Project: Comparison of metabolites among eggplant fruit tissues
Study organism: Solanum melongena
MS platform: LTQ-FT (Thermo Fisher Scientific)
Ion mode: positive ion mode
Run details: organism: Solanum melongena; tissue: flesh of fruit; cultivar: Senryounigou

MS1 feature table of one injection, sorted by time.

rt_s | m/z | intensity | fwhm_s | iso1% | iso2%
1783 | 188.018 | 9.4e2 | 37 | - | -
1783 | 677.286 | 9.2e2 | 18 | - | -
1783 | 1102.829 | 8.0e2 | 95 | - | -
1783 | 1142.658 | 7.1e2 | 29 | - | -
1785 | 1124.735 | 1.2e3 | 52 | 43 | -
1785 | 525.382 | 9.6e2 | 58 | - | -
1785 | 1119.860 | 8.2e2 | 32 | - | -
1785 | 266.236 | 6.4e2 | 16 | - | -
1788 | 552.355 | 1.4e3 | 50 | - | -
1788 | 541.615 | 1.2e3 | 16 | - | -
1788 | 626.279 | 1.0e3 | 81 | - | -
1788 | 625.246 | 7.9e2 | 21 | - | -
1788 | 377.029 | 6.6e2 | 37 | - | -
1790 | 1119.780 | 1.9e3 | 61 | - | -
1790 | 540.927 | 8.5e2 | 93 | - | -
1790 | 1124.514 | 5.0e2 | 34 | - | -
1793 | 811.946 | 1.0e3 | 32 | - | -
1793 | 714.500 | 9.1e2 | 58 | - | -
1793 | 1119.556 | 8.6e2 | 148 | - | -
1793 | 262.186 | 5.9e2 | 18 | - | -
1796 | 249.206 | 1.5e3 | 78 | - | -
1796 | 666.321 | 1.3e3 | 32 | - | -
1796 | 811.464 | 8.1e2 | 60 | - | -
1796 | 609.331 | 7.1e2 | 57 | - | -
1798 | 1120.820 | 6.5e2 | 45 | - | -
1801 | 376.019 | 1.9e3 | 21 | - | -
1801 | 1140.704 | 1.1e3 | 56 | - | -
1801 | 1103.798 | 1.0e3 | 16 | - | -
1801 | 405.203 | 7.4e2 | 42 | - | -
1804 | 189.015 | 8.6e2 | 26 | - | -
1804 | 1142.659 | 8.4e2 | 13 | - | -
1804 | 1140.746 | 7.1e2 | 56 | - | -
1806 | 665.318 | 2.7e3 | 29 | - | -
1806 | 696.378 | 1.3e3 | 26 | - | -
1806 | 1139.568 | 1.1e3 | 56 | 80 | -
1806 | 198.185 | 7.6e2 | 45 | - | -
1806 | 524.343 | 6.5e2 | 21 | - | -
1809 | 679.271 | 1.5e3 | 21 | - | -
1809 | 679.365 | 1.4e3 | 19 | 62 | -
1809 | 1119.641 | 1.3e3 | 80 | - | -
1809 | 679.313 | 1.2e3 | 21 | - | -
1809 | 559.342 | 7.5e2 | 37 | - | -
1809 | 1124.555 | 7.5e2 | 29 | - | -
1809 | 524.333 | 5.4e2 | 29 | - | -
1812 | 377.034 | 5.1e2 | 19 | - | -
1814 | 376.019 | 1.7e3 | 13 | - | -
1814 | 469.339 | 9.9e2 | 29 | - | -
1814 | 696.392 | 9.4e2 | 56 | - | -
1814 | 377.046 | 5.4e2 | 29 | - | -
1817 | 378.050 | 1.1e3 | 102 | - | -
1817 | 715.575 | 7.3e2 | 55 | - | -
1817 | 117.589 | 7.1e2 | 45 | - | -
1820 | 377.042 | 1.5e3 | 19 | - | -
1820 | 1140.616 | 1.2e3 | 32 | - | -
1820 | 1124.736 | 9.1e2 | 29 | - | -
1820 | 610.247 | 8.2e2 | 40 | - | -
1822 | 266.232 | 2.0e3 | 56 | - | -
1822 | 1132.704 | 8.8e2 | 29 | - | -
1825 | 236.185 | 1.6e3 | 37 | - | -
1825 | 524.364 | 1.4e3 | 37 | - | -
1825 | 688.354 | 1.3e3 | 32 | - | -
1825 | 188.017 | 1.1e3 | 45 | - | -
1825 | 1103.755 | 8.8e2 | 35 | - | -
1825 | 540.958 | 6.9e2 | 32 | - | -
1825 | 235.190 | 4.6e2 | 48 | - | -
1828 | 550.314 | 2.7e3 | 13 | - | -
1828 | 551.352 | 2.4e3 | 231 | - | -
1828 | 1147.760 | 1.6e3 | 108 | - | -
1830 | 378.016 | 2.2e3 | 29 | - | -
1830 | 381.036 | 2.0e3 | 67 | - | -
1830 | 653.318 | 1.1e3 | 40 | - | -
1830 | 1124.598 | 9.9e2 | 43 | - | -
1830 | 714.530 | 9.8e2 | 61 | - | -
1830 | 188.018 | 8.0e2 | 56 | - | -
1830 | 550.829 | 6.2e2 | 19 | - | -
1833 | 810.873 | 2.0e3 | 209 | - | -
1833 | 1139.700 | 1.4e3 | 62 | - | -
1833 | 117.589 | 8.0e2 | 27 | - | -
1833 | 1120.789 | 7.0e2 | 29 | - | -
1836 | 198.185 | 1.1e3 | 35 | - | -
1836 | 1102.641 | 9.2e2 | 19 | - | -
1836 | 610.270 | 7.6e2 | 29 | - | -
1836 | 266.236 | 6.5e2 | 48 | - | -
1838 | 744.492 | 1.0e3 | 19 | - | -
1838 | 715.486 | 7.1e2 | 21 | - | -
1838 | 1118.899 | 6.8e2 | 40 | - | -
1841 | 378.016 | 2.1e3 | 21 | - | -
1841 | 559.343 | 7.6e2 | 37 | - | -
1844 | 697.363 | 2.2e3 | 32 | - | -
1844 | 266.233 | 1.3e3 | 16 | - | -
1844 | 378.049 | 1.0e3 | 27 | - | -
1846 | 696.325 | 8.0e2 | 27 | - | -
1846 | 696.378 | 5.5e2 | 35 | - | -
1849 | 376.019 | 2.0e3 | 40 | - | -
1849 | 1104.709 | 1.4e3 | 58 | - | -
1849 | 236.180 | 5.8e2 | 45 | - | -
1852 | 1102.616 | 1.3e3 | 109 | - | -
1852 | 714.606 | 9.7e2 | 62 | - | -
1852 | 679.365 | 6.7e2 | 24 | - | -
1854 | 541.281 | 2.4e3 | 48 | - | -
1854 | 510.284 | 2.2e3 | 10 | - | -
1854 | 625.291 | 8.5e2 | 21 | - | -
1854 | 266.227 | 6.3e2 | 67 | - | -
1857 | 469.339 | 7.8e2 | 45 | - | -
1857 | 1124.511 | 7.1e2 | 48 | - | -
1860 | 609.268 | 2.0e3 | 61 | - | -
1860 | 1124.708 | 1.4e3 | 32 | - | -
1860 | 811.392 | 7.9e2 | 21 | - | -
1860 | 685.482 | 7.0e2 | 32 | - | -
1860 | 377.049 | 4.7e2 | 21 | - | -
1862 | 378.016 | 2.1e3 | 34 | - | -
1862 | 1118.598 | 7.9e2 | 21 | - | -
1865 | 470.357 | 1.4e3 | 75 | - | -
1865 | 117.589 | 8.6e2 | 45 | - | -
1865 | 1124.813 | 5.3e2 | 24 | - | -
1868 | 609.320 | 7.2e2 | 56 | - | -
1868 | 1132.650 | 6.4e2 | 48 | - | -
1870 | 541.282 | 1.6e3 | 36 | - | -
1870 | 708.469 | 8.9e2 | 30 | - | -
1870 | 377.030 | 7.1e2 | 35 | - | -
1873 | 664.305 | 1.9e3 | 29 | - | -
1873 | 609.242 | 1.5e3 | 175 | - | -
1873 | 812.421 | 8.5e2 | 14 | - | -
1873 | 714.470 | 7.3e2 | 35 | - | -
1876 | 1147.763 | 1.0e3 | 22 | - | -
1876 | 610.268 | 7.1e2 | 45 | - | -
1876 | 715.505 | 6.3e2 | 32 | - | -
1876 | 376.058 | 4.4e2 | 22 | - | -
1878 | 376.019 | 2.3e3 | 47 | - | -
1878 | 198.186 | 7.7e2 | 48 | - | -
1881 | 681.334 | 1.4e3 | 55 | - | -
1881 | 709.480 | 9.5e2 | 24 | - | -
1881 | 715.591 | 9.3e2 | 101 | - | -
1881 | 610.246 | 8.6e2 | 37 | - | -
1881 | 224.186 | 8.5e2 | 32 | - | -
1881 | 188.018 | 7.5e2 | 35 | - | -
1884 | 1133.744 | 2.8e3 | 277 | 53 | -
1884 | 236.184 | 1.7e3 | 22 | - | -
1884 | 611.288 | 1.3e3 | 83 | - | -
1884 | 744.490 | 1.3e3 | 18 | - | -
1884 | 1121.730 | 8.4e2 | 32 | - | -
1887 | 529.302 | 1.3e3 | 13 | - | -
1887 | 380.027 | 1.2e3 | 20 | - | -
1887 | 1124.735 | 1.2e3 | 37 | - | -
1892 | 552.310 | 2.8e3 | 12 | - | -
1892 | 810.394 | 1.7e3 | 153 | - | -
1892 | 1118.551 | 1.1e3 | 69 | - | -
1892 | 377.045 | 9.9e2 | 38 | - | -
1894 | 1123.555 | 1.4e3 | 15 | - | -
1894 | 379.030 | 8.7e2 | 100 | - | -
1896 | 1139.613 | 1.3e3 | 92 | - | -
1896 | 1125.711 | 9.4e2 | 32 | - | -
1898 | 646.125 | 2.2e3 | 20 | - | -
1898 | 269.093 | 1.9e3 | 13 | - | -
1898 | 1494.848 | 1.8e3 | 28 | - | -
1898 | 646.138 | 1.8e3 | 22 | - | -
1898 | 1139.564 | 1.1e3 | 44 | - | -
1898 | 189.015 | 8.5e2 | 52 | - | -
1901 | 982.627 | 2.5e3 | 11 | - | -
1901 | 134.538 | 2.2e3 | 11 | - | -
1901 | 134.537 | 1.7e3 | 13 | - | -
1901 | 646.080 | 1.6e3 | 18 | - | -
1901 | 811.376 | 1.2e3 | 54 | - | -
1901 | 702.506 | 8.1e2 | 19 | - | -
1901 | 644.131 | 7.7e2 | 20 | - | -
1903 | 134.541 | 3.0e3 | 11 | - | -
1903 | 877.386 | 2.4e3 | 15 | - | -
1903 | 877.407 | 2.4e3 | 15 | 69 | -
1903 | 877.303 | 2.2e3 | 18 | - | -
1903 | 893.351 | 2.1e3 | 11 | - | -
1903 | 269.065 | 2.1e3 | 13 | - | -
1903 | 1123.772 | 1.7e3 | 41 | 65 | -
1903 | 1123.731 | 1.5e3 | 81 | - | -
1903 | 810.851 | 1.5e3 | 28 | - | -
1903 | 1123.593 | 1.2e3 | 54 | - | -
1903 | 646.095 | 1.1e3 | 20 | - | -
1903 | 1140.705 | 1.0e3 | 76 | - | -
1905 | 1119.693 | 1.6e3 | 18 | - | -
1905 | 380.022 | 1.3e3 | 209 | - | -
1905 | 1124.558 | 1.1e3 | 11 | - | -
1907 | 1140.617 | 9.4e2 | 190 | - | -
1909 | 540.614 | 2.6e3 | 25 | - | -
1909 | 1102.830 | 1.0e3 | 23 | - | -
1914 | 559.342 | 6.8e2 | 13 | - | -
1917 | 378.016 | 1.9e3 | 31 | - | -
1917 | 1104.714 | 1.0e3 | 51 | - | -
1917 | 376.058 | 6.2e2 | 27 | - | -
1919 | 249.206 | 1.3e3 | 34 | - | -
1922 | 508.340 | 1.9e3 | 52 | - | -
1922 | 1119.645 | 1.3e3 | 86 | - | -
1922 | 812.419 | 1.1e3 | 21 | - | -
1922 | 1103.624 | 7.2e2 | 46 | - | -
1925 | 470.357 | 1.2e3 | 107 | - | -
1925 | 679.332 | 1.2e3 | 21 | - | -
1925 | 1118.550 | 1.1e3 | 46 | - | -
1925 | 610.234 | 9.5e2 | 35 | - | -
1925 | 680.296 | 9.2e2 | 29 | - | -
1930 | 376.019 | 1.9e3 | 26 | - | -
1930 | 236.179 | 6.9e2 | 45 | - | -
1933 | 611.287 | 1.5e3 | 51 | - | -
1933 | 551.853 | 1.5e3 | 62 | - | -
1933 | 610.299 | 1.0e3 | 34 | - | -
1933 | 663.311 | 1.0e3 | 42 | - | -
1933 | 663.271 | 9.1e2 | 35 | - | -
1933 | 609.321 | 8.6e2 | 43 | - | -
1933 | 117.589 | 8.3e2 | 37 | - | -
1933 | 1140.747 | 8.0e2 | 27 | - | -
1935 | 714.530 | 1.6e3 | 41 | - | -
1935 | 810.898 | 1.4e3 | 29 | - | -
1935 | 382.030 | 1.2e3 | 27 | - | -
1935 | 1124.514 | 1.2e3 | 21 | - | -
1935 | 679.334 | 1.1e3 | 13 | - | -
1935 | 663.320 | 7.5e2 | 21 | - | -
1938 | 609.267 | 2.1e3 | 46 | - | -
1938 | 1124.709 | 1.7e3 | 62 | - | -
1938 | 681.331 | 1.3e3 | 35 | - | -
1938 | 380.027 | 1.0e3 | 88 | - | -
1938 | 610.248 | 7.3e2 | 45 | - | -
1938 | 663.242 | 7.2e2 | 16 | - | -
1941 | 376.019 | 2.3e3 | 13 | - | -
1941 | 378.015 | 2.2e3 | 32 | - | -
1941 | 1102.645 | 1.1e3 | 27 | - | -
1941 | 376.053 | 1.0e3 | 107 | - | -
1941 | 189.015 | 8.8e2 | 72 | - | -
1941 | 540.625 | 7.5e2 | 24 | - | -
1941 | 269.081 | 6.3e2 | 19 | - | -
1943 | 1119.782 | 1.6e3 | 21 | 51 | -
1943 | 1118.854 | 1.5e3 | 41 | 58 | -
1943 | 714.639 | 6.0e2 | 27 | - | -
1946 | 541.281 | 2.4e3 | 16 | - | -
1946 | 1146.757 | 2.3e3 | 56 | - | -
1946 | 405.197 | 1.1e3 | 152 | - | -
1946 | 1101.825 | 9.6e2 | 131 | - | -
1946 | 378.050 | 8.9e2 | 32 | - | -
1946 | 1102.580 | 8.2e2 | 29 | - | -
1946 | 377.033 | 5.9e2 | 40 | - | -
1949 | 1132.789 | 9.9e2 | 29 | - | -
1949 | 1120.823 | 8.0e2 | 46 | - | -
1949 | 380.013 | 4.9e2 | 75 | - | -
1951 | 551.830 | 6.4e2 | 13 | - | -
1954 | 357.273 | 6.1e2 | 16 | - | -
1957 | 376.019 | 1.8e3 | 21 | - | -
1957 | 608.272 | 1.1e3 | 16 | - | -
1957 | 559.844 | 5.8e2 | 16 | - | -
1957 | 235.164 | 4.9e2 | 46 | - | -
1959 | 609.268 | 1.9e3 | 19 | - | -
1959 | 1103.788 | 6.5e2 | 16 | - | -
1959 | 304.647 | 5.0e2 | 33 | - | -
1965 | 1102.750 | 1.8e3 | 112 | - | -
1965 | 304.641 | 1.5e3 | 67 | - | -
1965 | 1123.553 | 9.9e2 | 67 | - | -
1965 | 1124.736 | 9.6e2 | 46 | - | -
1965 | 540.591 | 9.5e2 | 51 | - | -
1965 | 188.017 | 9.3e2 | 51 | - | -
1965 | 1119.555 | 8.6e2 | 99 | - | -
1965 | 743.509 | 7.2e2 | 30 | - | -
1965 | 625.289 | 4.5e2 | 19 | - | -
1967 | 378.016 | 2.4e3 | 46 | - | -
1967 | 309.998 | 9.5e2 | 13 | - | -
1967 | 405.448 | 6.8e2 | 30 | - | -
1970 | 665.305 | 1.2e3 | 40 | - | -
1970 | 551.330 | 6.7e2 | 22 | - | -
1973 | 665.287 | 1.5e3 | 32 | - | -
1973 | 379.045 | 6.9e2 | 30 | - | -
1976 | 228.196 | 1.7e3 | 14 | - | -
1976 | 665.334 | 1.5e3 | 30 | - | -
1976 | 376.048 | 1.4e3 | 70 | - | -
1976 | 376.018 | 1.4e3 | 16 | - | -
1976 | 540.928 | 8.7e2 | 54 | - | -
1976 | 665.257 | 8.1e2 | 24 | - | -
1976 | 665.272 | 7.2e2 | 24 | - | -
1979 | 610.269 | 6.8e2 | 22 | - | -
1979 | 1124.599 | 5.1e2 | 14 | - | -
1979 | 235.169 | 5.1e2 | 56 | - | -
1979 | 709.445 | 4.1e2 | 33 | - | -
1981 | 117.590 | 7.8e2 | 51 | - | -
1981 | 357.256 | 7.8e2 | 48 | - | -
1981 | 1124.556 | 7.5e2 | 78 | - | -
1984 | 249.206 | 1.5e3 | 48 | - | -
1984 | 1123.510 | 1.1e3 | 182 | - | -
1986 | 626.279 | 9.8e2 | 48 | - | -
1986 | 357.770 | 9.5e2 | 46 | - | -
1986 | 610.247 | 5.6e2 | 27 | - | -
1989 | 376.019 | 2.1e3 | 40 | - | -
1989 | 679.333 | 1.1e3 | 32 | - | -
1989 | 810.349 | 1.1e3 | 108 | - | -
1989 | 380.022 | 1.1e3 | 75 | - | -
1989 | 117.589 | 1.0e3 | 56 | - | -
1989 | 357.278 | 7.9e2 | 43 | - | -
1989 | 778.498 | 7.1e2 | 37 | - | -
1992 | 609.268 | 1.9e3 | 19 | - | -
1992 | 611.289 | 9.4e2 | 37 | - | -
1992 | 198.185 | 8.0e2 | 16 | - | -
1992 | 469.362 | 7.8e2 | 24 | - | -
1992 | 716.541 | 6.8e2 | 26 | - | -
1992 | 376.059 | 6.4e2 | 29 | - | -
1994 | 609.267 | 1.9e3 | 59 | - | -
1994 | 609.320 | 8.1e2 | 24 | - | -
1997 | 714.609 | 1.1e3 | 54 | - | -
1997 | 811.384 | 9.8e2 | 16 | - | -
1997 | 716.579 | 9.0e2 | 16 | - | -
1997 | 810.985 | 8.3e2 | 24 | - | -
1997 | 1119.861 | 7.8e2 | 32 | - | -
1997 | 1132.700 | 7.2e2 | 19 | - | -
1997 | 714.640 | 6.3e2 | 38 | - | -
2000 | 357.285 | 7.5e2 | 24 | - | -
2002 | 1123.706 | 2.8e3 | 163 | - | -
2002 | 1119.780 | 1.8e3 | 61 | - | -
2002 | 1121.731 | 1.3e3 | 58 | - | -
2002 | 1120.809 | 7.4e2 | 16 | - | -
2008 | 608.274 | 9.8e2 | 62 | - | -
2008 | 1140.568 | 7.0e2 | 29 | - | -
2008 | 378.055 | 6.6e2 | 13 | - | -
2010 | 1119.695 | 2.4e3 | 32 | - | -
2010 | 236.184 | 2.3e3 | 64 | - | -
2010 | 715.610 | 9.3e2 | 64 | - | -
2010 | 610.234 | 7.8e2 | 85 | - | -
2013 | 378.016 | 2.1e3 | 24 | - | -
2013 | 357.268 | 1.9e3 | 104 | - | -
2013 | 1102.580 | 1.2e3 | 13 | - | -
2013 | 1140.744 | 1.1e3 | 24 | - | -
2013 | 1119.640 | 1.1e3 | 133 | - | -
2013 | 687.495 | 8.9e2 | 11 | - | -
2013 | 189.015 | 8.6e2 | 32 | - | -
2013 | 1103.754 | 7.3e2 | 32 | - | -
2013 | 810.483 | 6.1e2 | 19 | - | -
2016 | 377.041 | 2.0e3 | 112 | - | -
2016 | 379.031 | 8.7e2 | 93 | - | -
2016 | 571.472 | 6.5e2 | 16 | - | -
2018 | 1124.514 | 9.0e2 | 61 | - | -
2021 | 647.307 | 1.2e3 | 48 | - | -
2024 | 1147.761 | 1.6e3 | 13 | - | -
2024 | 266.224 | 1.1e3 | 16 | - | -
2024 | 1124.765 | 6.8e2 | 11 | - | -
2026 | 677.313 | 2.9e3 | 11 | - | -
2026 | 387.180 | 2.3e3 | 11 | - | -
2026 | 694.336 | 2.0e3 | 11 | - | -
2026 | 1494.856 | 1.9e3 | 53 | - | -
2026 | 266.223 | 1.5e3 | 24 | - | -
2026 | 1132.788 | 1.1e3 | 32 | - | -
2029 | 280.248 | 2.1e3 | 18 | - | -
2029 | 266.228 | 1.8e3 | 21 | - | -
2029 | 266.225 | 1.4e3 | 16 | - | -
2029 | 610.298 | 1.3e3 | 37 | - | -
2029 | 1104.706 | 1.2e3 | 103 | - | -
2029 | 611.288 | 1.2e3 | 63 | - | -
2029 | 376.013 | 8.1e2 | 40 | - | -
2029 | 357.769 | 8.1e2 | 26 | - | -
2029 | 357.251 | 7.7e2 | 45 | - | -
2032 | 249.202 | 1.2e3 | 21 | - | -
2032 | 609.320 | 7.1e2 | 32 | - | -
2032 | 1101.866 | 6.7e2 | 21 | - | -
2032 | 1120.782 | 6.5e2 | 37 | - | -
2034 | 266.238 | 6.2e2 | 18 | - | -
2034 | 540.592 | 5.1e2 | 50 | - | -
2034 | 625.292 | 4.2e2 | 18 | - | -
2037 | 665.287 | 1.8e3 | 34 | - | -
2037 | 779.542 | 1.4e3 | 152 | - | -
2037 | 1132.706 | 9.9e2 | 34 | - | -
2037 | 665.348 | 9.4e2 | 47 | - | -
2037 | 411.251 | 8.8e2 | 18 | - | -
2037 | 1102.539 | 8.7e2 | 37 | - | -
2037 | 236.179 | 7.8e2 | 45 | - | -
2037 | 378.006 | 7.5e2 | 18 | - | -
2039 | 714.469 | 1.3e3 | 123 | - | -
2039 | 665.303 | 1.1e3 | 42 | - | -
2039 | 714.408 | 7.6e2 | 16 | - | -
2039 | 855.504 | 7.4e2 | 37 | - | -
2039 | 357.283 | 5.3e2 | 29 | - | -
2042 | 609.267 | 2.0e3 | 140 | - | -
2042 | 760.512 | 1.4e3 | 133 | - | -
2042 | 1140.701 | 8.5e2 | 29 | - | -
2045 | 266.235 | 1.9e3 | 48 | - | -
2045 | 249.207 | 1.7e3 | 21 | - | -
2045 | 707.433 | 6.2e2 | 24 | - | -
2047 | 391.288 | 8.5e2 | 16 | - | -
2050 | 376.019 | 2.0e3 | 40 | - | -
2050 | 377.044 | 7.7e2 | 24 | - | -
2050 | 1119.602 | 6.4e2 | 18 | - | -
2050 | 1140.745 | 4.8e2 | 21 | - | -
2053 | 117.589 | 9.3e2 | 26 | - | -
2053 | 469.343 | 7.4e2 | 72 | - | -
2055 | 1118.636 | 1.9e3 | 42 | - | -
2058 | 810.893 | 9.1e2 | 21 | - | -
2058 | 743.509 | 8.8e2 | 21 | - | -
2058 | 357.259 | 8.2e2 | 19 | - | -
2058 | 714.639 | 7.2e2 | 34 | - | -
2061 | 551.854 | 2.1e3 | 93 | - | -
2061 | 357.277 | 8.2e2 | 63 | - | -
2063 | 1118.774 | 2.6e3 | 84 | - | -
2063 | 1120.695 | 1.4e3 | 24 | - | -
2066 | 357.255 | 9.8e2 | 65 | - | -
2066 | 1103.752 | 8.7e2 | 34 | - | -
2066 | 1125.715 | 8.5e2 | 18 | - | -
2066 | 1132.647 | 8.3e2 | 29 | - | -
2066 | 714.442 | 8.2e2 | 90 | - | -
2066 | 304.646 | 6.7e2 | 50 | - | -
2069 | 810.896 | 1.6e3 | 64 | - | -
2069 | 714.454 | 1.1e3 | 207 | - | -
2069 | 694.368 | 9.0e2 | 16 | - | -
